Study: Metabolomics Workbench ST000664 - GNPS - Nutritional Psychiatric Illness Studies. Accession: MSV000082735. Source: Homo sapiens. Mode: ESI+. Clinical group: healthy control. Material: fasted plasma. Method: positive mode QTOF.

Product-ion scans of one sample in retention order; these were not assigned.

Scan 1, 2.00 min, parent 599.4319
<m_z>319.194 599.435 337.202 59.063 195.036 582.421 405.206 435.177</m_z>
<i>1.00 0.62 0.16 0.16 0.09 0.05 0.04 0.03</i>

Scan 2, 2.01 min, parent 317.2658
<m_z>238.166 256.962 257.269 196.918 237.166 281.240 131.089 98.977 87.047 274.979 214.954 244.067 230.095 132.090 282.158 116.054 88.021 88.076</m_z>
<i>1.00 0.70 0.34 0.25 0.17 0.16 0.14 0.13 0.10 0.10 0.09 0.07 0.07 0.07 0.06 0.05 0.04 0.04</i>

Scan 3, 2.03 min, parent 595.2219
<m_z>401.194 577.474 535.205 559.475 195.034 595.227 463.393 542.475 515.408 279.231 184.070 560.483 104.109 317.219 559.458 535.233 535.315 492.202</m_z>
<i>1.00 0.64 0.47 0.33 0.33 0.20 0.15 0.10 0.10 0.09 0.08 0.07 0.06 0.06 0.06 0.06 0.06 0.06</i>

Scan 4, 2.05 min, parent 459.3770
<m_z>459.378 59.062 319.196 441.368 436.118 401.188 316.197 133.091 371.165 111.092 442.326 256.960</m_z>
<i>1.00 0.28 0.09 0.08 0.06 0.03 0.02 0.02 0.01 0.01 0.01 0.01</i>

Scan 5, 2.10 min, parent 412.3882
<m_z>412.390 59.063 232.980 100.113 217.017 293.003 395.205 311.017 395.303 352.035 218.019 60.067 377.200 349.348</m_z>
<i>1.00 0.90 0.13 0.13 0.12 0.10 0.10 0.07 0.06 0.05 0.05 0.03 0.02 0.02</i>

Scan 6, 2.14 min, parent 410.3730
<m_z>410.374 59.063 149.024 393.231 393.321 167.032 115.078 169.179 57.077 71.087</m_z>
<i>1.00 0.49 0.19 0.05 0.04 0.03 0.02 0.02 0.01 0.01</i>

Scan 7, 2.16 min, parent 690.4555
<m_z>690.450 259.171 630.301 543.295 561.297 655.416 599.362 527.219 496.335 637.433 599.332 637.400 617.359 379.249 267.122 655.443 527.196 203.103</m_z>
<i>1.00 0.85 0.71 0.28 0.20 0.20 0.18 0.17 0.11 0.09 0.09 0.08 0.07 0.07 0.07 0.06 0.05 0.05</i>

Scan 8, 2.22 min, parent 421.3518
<m_z>239.147 421.352 89.061 338.969 177.110 256.987 133.090 380.177 314.007 133.085 285.972 361.240 95.081 403.315 326.040 239.170</m_z>
<i>1.00 0.48 0.27 0.13 0.11 0.10 0.08 0.08 0.07 0.07 0.07 0.05 0.04 0.03 0.02 0.02</i>

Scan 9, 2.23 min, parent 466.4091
<m_z>466.409 449.364 431.351 403.357 239.147 389.342 413.348 403.379 413.332 319.260 189.159 395.325 294.308 449.332 133.086 279.232 107.087 287.205</m_z>
<i>1.00 0.21 0.20 0.19 0.13 0.11 0.09 0.06 0.06 0.04 0.04 0.04 0.03 0.03 0.02 0.02 0.02 0.01</i>

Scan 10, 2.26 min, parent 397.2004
<m_z>397.200 119.085 296.201 263.126 149.024 295.195 150.027 352.318 197.129 135.081 380.331 356.215 207.102 380.230 59.062 256.963 380.208 314.199</m_z>
<i>1.00 0.75 0.38 0.17 0.17 0.13 0.12 0.12 0.10 0.10 0.09 0.08 0.08 0.07 0.06 0.05 0.05 0.05</i>

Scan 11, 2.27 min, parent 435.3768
<m_z>435.371 59.063 377.204 314.985 399.333 389.364 195.033 417.349 189.175</m_z>
<i>1.00 0.43 0.14 0.09 0.06 0.06 0.04 0.04 0.02</i>

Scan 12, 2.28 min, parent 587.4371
<m_z>195.037 552.467 317.266 281.244 282.246 331.050 467.337 552.483 569.484 116.972 318.260 299.257 534.454 153.126 570.473 300.261 121.105</m_z>
<i>1.00 0.51 0.42 0.41 0.39 0.34 0.32 0.32 0.29 0.21 0.13 0.13 0.11 0.06 0.06 0.04 0.03</i>

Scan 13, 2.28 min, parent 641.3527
<m_z>111.092 447.351 578.505 401.182 302.215 583.297</m_z>
<i>1.00 0.17 0.05 0.05 0.04 0.03</i>

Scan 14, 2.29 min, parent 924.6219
<m_z>394.354 377.327 195.123 924.624 531.274 411.043 548.305 217.019</m_z>
<i>1.00 0.61 0.32 0.09 0.06 0.06 0.03 0.02</i>

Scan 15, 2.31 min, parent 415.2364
<m_z>295.193 355.217 313.204 373.230 296.198 119.085</m_z>
<i>1.00 0.26 0.25 0.03 0.03 0.03</i>

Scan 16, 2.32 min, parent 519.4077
<m_z>459.195 501.387 460.248 459.206 502.385 321.241 295.196 239.159 301.209 355.259 417.220 313.213 355.209 195.039 502.220 263.252 459.230 331.285</m_z>
<i>1.00 0.78 0.57 0.55 0.43 0.43 0.41 0.41 0.40 0.27 0.14 0.14 0.13 0.12 0.12 0.11 0.11 0.10</i>

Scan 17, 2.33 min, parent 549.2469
<m_z>532.276 119.085 489.222 120.088 398.203 355.280 263.127 264.130 133.065 412.181 397.200 232.982 531.273</m_z>
<i>1.00 0.26 0.11 0.10 0.08 0.06 0.06 0.05 0.05 0.04 0.03 0.03 0.03</i>

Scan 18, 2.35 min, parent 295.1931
<m_z>295.193 195.037 237.082 116.968 196.041 134.979 221.120 56.972 235.167 239.117 179.109</m_z>
<i>1.00 0.17 0.10 0.07 0.07 0.02 0.02 0.02 0.01 0.01 0.01</i>

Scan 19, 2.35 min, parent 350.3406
<m_z>151.097 333.300 89.061 133.087</m_z>
<i>1.00 0.30 0.25 0.07</i>

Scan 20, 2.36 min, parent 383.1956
<m_z>383.198 119.085 301.210 135.078 323.183 327.136 83.050 195.039 322.985 283.148 177.034 159.021 143.081 211.054 133.106 57.072 147.110 267.119</m_z>
<i>1.00 0.26 0.12 0.04 0.03 0.03 0.03 0.02 0.01 0.01 0.01 0.01 0.01 0.01 0.01 0.01 0.01 0.01</i>

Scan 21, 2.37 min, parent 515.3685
<m_z>515.373 273.188 265.176 411.180 247.168 498.427 217.017 462.399 291.198 100.112 295.220 313.204 281.179</m_z>
<i>1.00 0.20 0.19 0.15 0.12 0.10 0.05 0.05 0.04 0.04 0.03 0.02 0.01</i>

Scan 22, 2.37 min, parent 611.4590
<m_z>551.433 295.194 611.460 594.482 558.464 313.202 576.463 279.231 569.449 576.482 390.345 355.216 280.233 415.274 404.361 295.226 331.227 217.023</m_z>
<i>1.00 0.82 0.40 0.40 0.30 0.26 0.22 0.17 0.15 0.14 0.11 0.10 0.09 0.08 0.07 0.07 0.06 0.05</i>

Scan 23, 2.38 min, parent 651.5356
<m_z>651.530 184.074 59.062 607.389 547.271 489.223 185.078 593.466 606.164 633.474 589.339 195.042 457.321 631.343 217.019 457.331 201.042 403.352</m_z>
<i>1.00 0.21 0.09 0.07 0.06 0.06 0.05 0.03 0.03 0.02 0.02 0.02 0.02 0.02 0.02 0.02 0.01 0.01</i>

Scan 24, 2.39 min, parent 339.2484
<m_z>339.248 158.994 256.966 98.977 279.221 274.973 146.100 114.963 219.015</m_z>
<i>1.00 0.09 0.06 0.05 0.05 0.04 0.03 0.02 0.01</i>

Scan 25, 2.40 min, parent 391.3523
<m_z>391.350 59.063 149.023 116.967 167.032 195.037 196.039 356.294 373.289 331.036 177.092 313.205 279.158 225.059 197.031 331.049 328.262 279.174</m_z>
<i>1.00 0.79 0.65 0.18 0.16 0.10 0.10 0.09 0.08 0.05 0.05 0.05 0.05 0.04 0.04 0.04 0.04 0.03</i>

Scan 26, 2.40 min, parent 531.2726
<m_z>531.274 119.086 133.065 263.125 397.202 411.191 307.117 411.169 243.102 397.189 279.082 133.100 235.143 495.345 471.322 337.142 91.054 235.175</m_z>
<i>1.00 0.57 0.10 0.06 0.06 0.05 0.04 0.04 0.03 0.03 0.02 0.02 0.02 0.02 0.02 0.02 0.02 0.01</i>

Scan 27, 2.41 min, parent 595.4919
<m_z>577.482 595.489 559.470 560.473 401.192 391.357 435.345 405.372 578.482 535.188 375.365 279.229 463.373 421.365 541.460 245.229 515.381 316.206</m_z>
<i>1.00 0.62 0.49 0.22 0.20 0.18 0.17 0.13 0.10 0.09 0.06 0.05 0.04 0.03 0.03 0.03 0.03 0.03</i>

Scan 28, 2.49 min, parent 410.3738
<m_z>149.024 410.374 59.063 393.227 261.144 167.031 71.087 393.295 336.195 393.251 115.076 113.131 57.070 217.021</m_z>
<i>1.00 0.78 0.35 0.34 0.20 0.12 0.09 0.08 0.08 0.06 0.03 0.03 0.03 0.03</i>

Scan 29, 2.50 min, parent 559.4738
<m_z>559.467 499.258 542.446 523.445 545.383 447.346 541.427 203.180 479.195 277.208 463.999</m_z>
<i>1.00 0.13 0.07 0.06 0.05 0.04 0.04 0.03 0.02 0.02 0.02</i>

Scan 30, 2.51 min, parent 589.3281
<m_z>589.327 59.063 395.064 547.367 531.244 485.268 546.329 587.544 587.433 546.362 282.256 487.280 195.039 530.202 488.288</m_z>
<i>1.00 0.15 0.03 0.03 0.02 0.01 0.01 0.01 0.01 0.01 0.01 0.01 0.01 0.01 0.01</i>

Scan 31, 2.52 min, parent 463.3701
<m_z>463.375 403.212 446.130 342.012 59.063 404.213 421.228 195.044 281.060 430.082 355.072 430.104 341.014</m_z>
<i>1.00 0.57 0.11 0.09 0.08 0.07 0.06 0.06 0.05 0.02 0.02 0.02 0.01</i>

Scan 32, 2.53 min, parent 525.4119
<m_z>184.074 507.364 185.077 104.108 342.308 125.000 105.111 86.097 523.700 448.289 258.112</m_z>
<i>1.00 0.49 0.27 0.24 0.06 0.06 0.06 0.04 0.04 0.03 0.03</i>

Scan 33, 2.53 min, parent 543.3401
<m_z>543.345 104.107 506.361 541.633 321.241 238.997 504.801 541.604 328.195 483.193 459.217 513.807 508.435 329.209 526.440 506.288 485.334 483.306</m_z>
<i>1.00 0.12 0.08 0.05 0.04 0.04 0.04 0.03 0.03 0.02 0.02 0.02 0.02 0.02 0.02 0.02 0.02 0.02</i>

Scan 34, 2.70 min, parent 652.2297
<m_z>581.231 525.174 635.286 581.262 337.020 393.078 469.116 579.372 637.291 393.112 637.306</m_z>
<i>1.00 0.86 0.37 0.37 0.36 0.32 0.30 0.14 0.11 0.08 0.04</i>

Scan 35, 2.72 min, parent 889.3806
<m_z>253.089 195.037 695.359 889.381 59.063</m_z>
<i>1.00 0.29 0.26 0.21 0.07</i>

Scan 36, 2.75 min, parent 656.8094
<m_z>639.311 583.247 637.303 527.187 640.313 581.237 582.249 656.808 584.254 654.327 526.180 638.304 525.178 394.091 337.025</m_z>
<i>1.00 0.44 0.26 0.11 0.10 0.10 0.09 0.08 0.05 0.04 0.04 0.03 0.03 0.02 0.02</i>

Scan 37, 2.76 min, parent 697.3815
<m_z>637.301 581.241 59.063 638.306 525.188 393.089 525.165</m_z>
<i>1.00 0.39 0.09 0.06 0.05 0.03 0.02</i>

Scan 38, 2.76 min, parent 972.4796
<m_z>637.303 654.330 581.240 972.479 525.179</m_z>
<i>1.00 0.22 0.17 0.15 0.02</i>

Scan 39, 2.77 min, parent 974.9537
<m_z>637.302 659.284 974.953 581.240 654.333 638.309 639.307 966.447 640.314 655.330 582.241 525.178</m_z>
<i>1.00 0.79 0.73 0.17 0.15 0.11 0.07 0.04 0.03 0.03 0.03 0.02</i>

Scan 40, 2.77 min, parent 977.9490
<m_z>659.285 977.935 660.284 637.305 581.245 696.348</m_z>
<i>1.00 0.78 0.43 0.04 0.04 0.03</i>

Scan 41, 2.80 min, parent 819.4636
<m_z>637.303 654.329 581.241 638.307</m_z>
<i>1.00 0.54 0.14 0.03</i>

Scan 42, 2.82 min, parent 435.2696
<m_z>353.266 435.267 375.247 104.992 301.208</m_z>
<i>1.00 0.27 0.23 0.11 0.09</i>

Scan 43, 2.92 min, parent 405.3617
<m_z>405.366 295.199 59.062 195.034 319.284 116.965 151.098 388.170 387.046 217.017 313.208 89.062 211.092 109.100 369.236 95.091 149.129 387.251</m_z>
<i>1.00 0.21 0.21 0.19 0.14 0.08 0.06 0.05 0.05 0.05 0.04 0.04 0.04 0.03 0.03 0.02 0.02 0.02</i>

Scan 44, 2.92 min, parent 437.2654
<m_z>437.267 59.063 256.966 375.244 301.213 195.038 402.333 377.182 355.275 314.995 295.202 104.994 420.254 420.318 419.390 377.202 316.968 274.984</m_z>
<i>1.00 0.74 0.48 0.36 0.31 0.11 0.10 0.10 0.10 0.09 0.09 0.09 0.08 0.08 0.08 0.08 0.07 0.06</i>

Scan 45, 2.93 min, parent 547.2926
<m_z>217.017 547.299 427.005 488.280 353.264 429.243</m_z>
<i>1.00 0.27 0.10 0.08 0.08 0.04</i>

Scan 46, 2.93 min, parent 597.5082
<m_z>562.491 579.496 281.246 59.062 561.482 299.259 317.272 263.232 419.352 580.492 195.037 537.276 580.501 403.209 539.409 595.528 544.481 544.508</m_z>
<i>1.00 0.91 0.90 0.65 0.61 0.50 0.48 0.19 0.17 0.15 0.13 0.13 0.12 0.12 0.11 0.11 0.10 0.10</i>

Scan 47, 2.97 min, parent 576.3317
<m_z>531.273 576.331 119.086 559.304 263.128 397.201 558.460 411.177 133.064 147.117 496.433 307.115 161.104</m_z>
<i>1.00 0.43 0.31 0.18 0.12 0.11 0.08 0.08 0.07 0.05 0.04 0.04 0.02</i>

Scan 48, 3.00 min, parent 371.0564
<m_z>371.051 195.036 116.970 59.063 268.259 329.010 328.995 310.995 268.947 266.995 232.981 355.070 281.061 111.044 134.977 131.105 129.053 311.012</m_z>
<i>1.00 0.65 0.40 0.17 0.15 0.13 0.09 0.07 0.06 0.06 0.06 0.06 0.05 0.03 0.03 0.03 0.02 0.01</i>

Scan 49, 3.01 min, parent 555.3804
<m_z>555.374 372.102 356.069 371.099 355.072 282.053 223.064 224.063 59.062 266.998 281.047 268.004 538.421 538.160 297.087 285.009 207.029 298.081</m_z>
<i>1.00 0.84 0.58 0.32 0.28 0.18 0.17 0.14 0.14 0.11 0.10 0.10 0.06 0.06 0.05 0.04 0.04 0.04</i>

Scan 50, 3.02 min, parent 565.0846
<m_z>371.054 195.036 329.010 310.997 353.048 565.083 268.947 253.086</m_z>
<i>1.00 0.26 0.13 0.07 0.04 0.03 0.02 0.02</i>

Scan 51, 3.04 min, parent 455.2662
<m_z>321.210 455.267 395.245 339.221 438.231 397.319 435.263 392.370 335.217</m_z>
<i>1.00 0.67 0.26 0.18 0.03 0.03 0.03 0.02 0.02</i>

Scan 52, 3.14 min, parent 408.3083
<m_z>250.177 408.307 221.175 266.172 362.301 406.291 206.151 81.020 178.120 222.182 164.104 220.169 391.342 248.161 94.026 192.135 195.122 150.089</m_z>
<i>1.00 0.71 0.64 0.40 0.20 0.20 0.10 0.10 0.09 0.07 0.07 0.06 0.06 0.05 0.05 0.05 0.05 0.05</i>

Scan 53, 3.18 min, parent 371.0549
<m_z>371.055 195.036 116.966 59.062 355.074 232.981 268.942 354.197 353.048 329.014 134.983 200.824 311.009 295.001 267.002 152.999 252.942 252.957</m_z>
<i>1.00 0.66 0.39 0.24 0.16 0.13 0.12 0.09 0.09 0.09 0.07 0.07 0.06 0.06 0.06 0.04 0.04 0.02</i>

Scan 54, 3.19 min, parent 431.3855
<m_z>237.081 195.036 165.090 116.967 321.209 339.225 228.199 395.237 198.189 131.087 244.192 193.155 296.203 173.131 59.062 134.977 244.184 149.129</m_z>
<i>1.00 0.83 0.33 0.23 0.14 0.10 0.09 0.07 0.06 0.06 0.04 0.04 0.04 0.04 0.04 0.03 0.03 0.03</i>

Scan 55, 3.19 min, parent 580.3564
<m_z>195.036 580.351 116.968 562.505 134.978 544.488</m_z>
<i>1.00 0.22 0.10 0.05 0.02 0.02</i>

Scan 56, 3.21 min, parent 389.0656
<m_z>195.036 116.968 371.055 389.066 134.977</m_z>
<i>1.00 0.29 0.19 0.07 0.04</i>

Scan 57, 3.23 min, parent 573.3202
<m_z>217.017 573.315 195.035 161.133 379.280 119.085 133.099 116.968 411.040 263.128 452.992 411.176 556.431 555.432</m_z>
<i>1.00 0.94 0.45 0.37 0.22 0.08 0.06 0.05 0.04 0.04 0.03 0.03 0.03 0.02</i>

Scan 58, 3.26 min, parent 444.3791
<m_z>324.231 444.379 310.213 59.062 384.252 342.241 323.226 100.113 309.211 341.238 328.223 384.291 402.265 327.221 315.187 383.260 83.086 427.275</m_z>
<i>1.00 0.89 0.55 0.47 0.35 0.26 0.22 0.14 0.13 0.10 0.08 0.06 0.06 0.05 0.04 0.03 0.03 0.03</i>

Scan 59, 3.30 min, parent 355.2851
<m_z>355.281 295.003 152.062 325.043 338.340 71.089 97.104 59.055 310.305 167.089</m_z>
<i>1.00 0.19 0.12 0.11 0.09 0.06 0.05 0.04 0.03 0.02</i>

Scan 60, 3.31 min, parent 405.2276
<m_z>405.231 370.298 314.275 195.037 345.212 323.216 388.316 149.020 59.062 119.082 345.303 323.233 109.101 184.098 388.299 346.286 81.068 116.970</m_z>
<i>1.00 0.09 0.09 0.09 0.07 0.06 0.04 0.03 0.03 0.03 0.02 0.02 0.02 0.02 0.01 0.01 0.01 0.01</i>

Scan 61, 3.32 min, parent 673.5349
<m_z>329.242 673.537 367.283 389.265</m_z>
<i>1.00 0.46 0.14 0.05</i>

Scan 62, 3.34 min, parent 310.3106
<m_z>310.308 228.231 293.185 195.031 293.173 102.089 59.060 88.076 57.072</m_z>
<i>1.00 0.50 0.05 0.03 0.03 0.02 0.01 0.01 0.01</i>

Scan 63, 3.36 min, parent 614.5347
<m_z>281.246 317.267 579.494 597.505 299.258 561.483 263.237 245.226 415.250 330.248 329.246 171.104 133.088 177.115 147.120 401.338 175.150 419.349</m_z>
<i>1.00 0.90 0.82 0.59 0.52 0.33 0.28 0.12 0.11 0.11 0.10 0.07 0.06 0.06 0.05 0.05 0.05 0.04</i>

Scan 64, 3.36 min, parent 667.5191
<m_z>667.513 323.225 607.494 309.209 341.236 383.248 327.217 473.357 607.521 367.273 625.507 195.036 323.117 383.079 370.352 625.530 324.233 607.203</m_z>
<i>1.00 0.34 0.26 0.18 0.09 0.07 0.06 0.05 0.04 0.03 0.02 0.02 0.02 0.02 0.02 0.02 0.01 0.01</i>

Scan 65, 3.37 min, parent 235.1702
<m_z>235.169 179.104 158.007 217.018 57.073 193.021 98.976 151.111 217.030 217.007 171.124 114.947</m_z>
<i>1.00 0.27 0.15 0.09 0.06 0.06 0.04 0.03 0.03 0.03 0.02 0.02</i>

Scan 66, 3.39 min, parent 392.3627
<m_z>59.062 234.203 149.026 351.314 150.030 204.193 271.944 250.199 375.314 331.951 113.061 168.035 167.040 148.133</m_z>
<i>1.00 0.48 0.47 0.35 0.26 0.17 0.11 0.10 0.09 0.09 0.07 0.06 0.06 0.04</i>

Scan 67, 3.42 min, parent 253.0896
<m_z>195.036 116.968 59.063 253.088 134.978 152.988 88.937 114.953</m_z>
<i>1.00 0.72 0.42 0.13 0.05 0.03 0.03 0.03</i>

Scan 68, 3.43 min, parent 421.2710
<m_z>169.027 257.003 113.001 325.038 356.099 256.965 301.009 59.060 195.034</m_z>
<i>1.00 0.39 0.23 0.12 0.08 0.07 0.05 0.04 0.03</i>

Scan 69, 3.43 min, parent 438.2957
<m_z>421.269 169.026 438.297 239.150 421.352 113.000 133.087</m_z>
<i>1.00 0.84 0.16 0.15 0.13 0.11 0.05</i>

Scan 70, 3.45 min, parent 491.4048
<m_z>491.401 59.063 431.245 126.026 433.289 433.271 433.351 431.166 98.973 379.157</m_z>
<i>1.00 0.44 0.12 0.09 0.07 0.04 0.04 0.03 0.02 0.01</i>

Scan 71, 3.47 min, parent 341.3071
<m_z>341.306 59.063 228.090 229.046 152.062 167.089 165.068 323.222 247.048 259.069 296.295 265.057 71.089 152.076 215.017 171.052 209.086 57.072</m_z>
<i>1.00 0.37 0.11 0.11 0.09 0.09 0.08 0.07 0.06 0.05 0.05 0.05 0.05 0.04 0.04 0.03 0.03 0.03</i>

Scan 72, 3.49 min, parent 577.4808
<m_z>577.479 559.473 405.370 435.351 523.448 517.256 477.383 541.468 419.383 532.279 449.361 195.034 389.345 463.371 560.461 265.213 391.353 293.243</m_z>
<i>1.00 0.79 0.14 0.09 0.08 0.08 0.06 0.06 0.06 0.05 0.05 0.05 0.04 0.04 0.04 0.04 0.03 0.03</i>

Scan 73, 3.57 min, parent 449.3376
<m_z>59.062 449.332 414.329 342.303 432.351 195.035 388.988 116.966 134.980 387.306 432.331 255.005 396.313</m_z>
<i>1.00 0.96 0.16 0.14 0.12 0.09 0.07 0.05 0.05 0.04 0.04 0.03 0.03</i>

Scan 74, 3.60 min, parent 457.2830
<m_z>323.226 457.283 341.236 397.261 396.993 314.982</m_z>
<i>1.00 0.94 0.23 0.15 0.04 0.02</i>
